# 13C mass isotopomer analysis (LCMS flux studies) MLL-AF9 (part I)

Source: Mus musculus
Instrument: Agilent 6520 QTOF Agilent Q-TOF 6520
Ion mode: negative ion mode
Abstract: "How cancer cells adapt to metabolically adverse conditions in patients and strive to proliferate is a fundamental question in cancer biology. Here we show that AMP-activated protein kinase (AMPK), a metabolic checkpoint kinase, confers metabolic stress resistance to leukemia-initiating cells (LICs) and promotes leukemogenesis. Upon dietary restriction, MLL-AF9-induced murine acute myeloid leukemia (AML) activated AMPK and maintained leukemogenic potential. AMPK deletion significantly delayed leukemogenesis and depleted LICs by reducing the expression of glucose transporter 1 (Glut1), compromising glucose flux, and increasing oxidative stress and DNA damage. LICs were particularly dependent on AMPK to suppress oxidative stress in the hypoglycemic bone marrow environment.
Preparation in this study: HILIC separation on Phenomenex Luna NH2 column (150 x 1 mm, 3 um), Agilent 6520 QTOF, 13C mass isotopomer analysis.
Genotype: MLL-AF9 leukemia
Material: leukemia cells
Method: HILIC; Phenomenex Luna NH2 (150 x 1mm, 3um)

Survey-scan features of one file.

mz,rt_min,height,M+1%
217.081,9.88,6.1e3,-
187.071,9.95,1.0e4,-
214.047,10.15,2.5e4,11
810.529,10.18,1.2e4,52
722.512,10.30,1.5e4,-
760.513,10.37,9.2e3,-
723.514,10.38,7.9e3,-
135.029,10.40,8.5e3,-
761.516,10.48,4.6e3,-
863.566,10.53,6.7e3,56
794.547,10.72,5.2e3,-
787.531,10.80,8.2e3,-
786.528,10.92,1.6e4,-
245.042,11.12,5.4e3,-
268.800,11.30,5.6e3,-
59.014,11.35,6.1e3,-
151.025,11.38,3.6e4,8
141.016,11.38,2.1e4,-
245.042,11.62,9.7e3,-
232.923,11.65,2.6e4,-
286.911,11.67,9.8e3,-
195.049,11.70,8.5e3,-
330.918,11.72,9.8e3,-
308.098,11.88,1.1e4,16
290.086,12.00,5.6e3,-
996.012,12.28,6.2e3,22
257.923,12.42,7.3e3,-
258.920,12.43,2.9e4,-
276.931,12.43,4.7e3,-
193.035,12.45,8.3e3,9
167.020,12.53,8.7e4,8
124.015,12.53,5.4e3,-
173.103,12.65,1.9e4,12
336.897,12.70,9.0e3,-
146.865,12.70,6.7e3,-
332.915,12.72,4.9e3,-
312.907,12.75,1.0e4,28
259.920,12.78,6.0e3,-
314.905,12.80,4.5e3,-
144.868,12.82,7.7e3,-
210.931,12.85,6.3e3,-
172.957,12.87,1.4e4,-
208.933,12.87,1.4e4,-
154.946,12.87,7.7e3,-
217.002,12.90,1.4e4,-
189.987,12.95,6.0e3,-
132.029,12.97,1.5e5,6
287.048,12.97,7.4e3,-
115.003,12.98,8.9e3,-
205.952,12.98,5.1e3,-
301.065,13.07,4.5e3,14
146.045,13.12,4.4e5,8
128.034,13.12,6.5e4,9
315.081,13.12,1.3e4,19
331.046,13.12,7.1e3,-
102.054,13.12,5.0e3,13
225.985,13.12,4.8e3,-
204.003,13.13,1.8e4,10
168.026,13.13,9.7e3,-
219.969,13.13,8.3e3,-
249.032,13.22,4.6e3,-
540.053,13.43,1.5e4,24
523.077,13.48,9.4e3,21
312.907,13.70,9.8e3,-
210.931,13.78,7.2e3,12
234.922,13.78,4.7e3,17
208.933,13.82,1.6e4,-
286.911,13.88,7.3e3,-
336.897,13.90,1.1e4,-
146.865,13.90,7.1e3,-
154.946,13.97,9.4e3,-
144.868,13.97,6.5e3,-
172.957,14.00,1.7e4,-
232.923,14.03,2.3e4,-
616.234,14.05,1.0e4,-
314.904,14.12,4.7e3,-
445.052,14.23,1.5e4,14
289.112,14.27,1.0e4,20
249.040,14.28,6.5e3,-
218.034,14.33,8.2e3,-
168.042,14.35,3.1e4,6
644.314,14.38,4.7e3,63
634.245,14.47,7.5e3,-
409.234,14.47,7.0e3,23
431.226,14.48,9.6e3,28
343.210,14.48,7.3e3,-
491.726,14.52,1.1e4,52
395.256,14.52,8.4e3,24
417.210,14.52,4.6e3,-
824.379,14.53,1.1e5,41
854.389,14.53,1.5e4,40
984.463,14.53,1.2e4,58
640.139,14.53,4.9e3,28
143.045,14.55,8.9e3,-
315.180,14.55,7.8e3,-
272.088,14.57,3.2e4,15
379.998,14.57,8.1e3,20
306.076,14.58,7.1e5,13
328.057,14.58,1.5e4,-
128.034,14.58,6.4e3,-
